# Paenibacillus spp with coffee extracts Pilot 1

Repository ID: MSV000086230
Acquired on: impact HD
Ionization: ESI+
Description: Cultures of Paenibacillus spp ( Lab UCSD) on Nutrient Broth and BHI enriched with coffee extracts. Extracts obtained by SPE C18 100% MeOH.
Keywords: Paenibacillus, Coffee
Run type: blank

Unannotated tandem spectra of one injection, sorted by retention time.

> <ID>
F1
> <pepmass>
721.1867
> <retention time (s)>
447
|Product m/z|Relative|
|-----|-----|
|721.1860|100|
|685.4382|41|
|237.0636|11|
|357.0593|9|
|355.0616|8|
|356.0634|7|
|361.0163|6|
|299.0486|5|
|239.0646|5|
|359.0201|4|
//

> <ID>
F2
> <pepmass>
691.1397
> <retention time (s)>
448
|Product m/z|Relative|
|-----|-----|
|691.1387|100|
|687.4465|6|
|688.4442|3|
|356.0594|2|
|299.0529|2|
|301.0472|2|
|300.0508|2|
|357.0551|2|
|223.0458|1|
|104.9622|1|
//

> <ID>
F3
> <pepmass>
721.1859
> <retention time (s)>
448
|Product m/z|Relative|
|-----|-----|
|721.1861|100|
|685.4370|26|
|237.0634|12|
|355.0611|10|
|357.0602|10|
|356.0639|8|
|361.0197|6|
|284.9962|6|
|238.0647|5|
|299.0507|5|
//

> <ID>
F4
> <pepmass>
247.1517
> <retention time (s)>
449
|Product m/z|Relative|
|-----|-----|
|124.0607|100|
|148.0632|15|
|165.0927|10|
|107.0325|8|
|125.0651|5|
|83.0275|3|
|189.0902|3|
|108.0341|2|
//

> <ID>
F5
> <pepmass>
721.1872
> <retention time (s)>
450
|Product m/z|Relative|
|-----|-----|
|721.1859|100|
|685.4376|37|
|237.0629|14|
|356.0609|14|
|357.0594|12|
|355.0619|11|
|239.0632|10|
|359.0215|9|
|360.0202|9|
|299.0495|9|
//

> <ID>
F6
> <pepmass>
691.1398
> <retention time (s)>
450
|Product m/z|Relative|
|-----|-----|
|691.1387|100|
|687.4427|9|
|688.4505|5|
|357.0612|4|
|223.0439|3|
|104.9636|3|
|225.0247|2|
|356.0608|2|
|689.5085|2|
|176.0452|2|
//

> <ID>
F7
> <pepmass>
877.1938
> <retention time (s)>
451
|Product m/z|Relative|
|-----|-----|
|541.1189|100|
|542.1198|47|
|467.0978|36|
|543.1176|33|
|433.0703|29|
|359.0483|29|
|468.0986|14|
|615.1397|11|
|544.1168|10|
|469.0966|10|
//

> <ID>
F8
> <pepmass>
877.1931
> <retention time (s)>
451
|Product m/z|Relative|
|-----|-----|
|541.1190|100|
|542.1196|50|
|467.0976|37|
|543.1174|35|
|359.0486|31|
|433.0701|30|
|468.0988|14|
|615.1393|12|
|469.0961|11|
|544.1169|11|
//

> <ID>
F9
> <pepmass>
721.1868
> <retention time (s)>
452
|Product m/z|Relative|
|-----|-----|
|721.1859|100|
|685.4372|61|
|237.0618|18|
|357.0594|17|
|355.0619|15|
|239.0636|11|
|356.0596|11|
|359.0192|10|
|361.0182|10|
|300.0508|9|
//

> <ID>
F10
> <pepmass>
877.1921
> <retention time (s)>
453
|Product m/z|Relative|
|-----|-----|
|541.1177|100|
|542.1188|48|
|467.0974|39|
|543.1171|34|
|359.0478|28|
|433.0693|28|
|468.0976|15|
|615.1381|11|
|544.1171|10|
|434.0698|10|
//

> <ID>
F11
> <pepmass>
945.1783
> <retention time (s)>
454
|Product m/z|Relative|
|-----|-----|
|541.1172|100|
|542.1185|45|
|467.0963|42|
|433.0690|38|
|359.0490|35|
|543.1176|35|
|468.0977|22|
|434.0714|14|
|469.0969|13|
|615.1375|12|
//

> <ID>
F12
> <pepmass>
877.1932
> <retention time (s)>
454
|Product m/z|Relative|
|-----|-----|
|541.1183|100|
|542.1193|48|
|467.0974|37|
|543.1173|33|
|359.0481|29|
|433.0698|26|
|468.0983|15|
|615.1385|11|
|544.1168|10|
|469.0956|9|
//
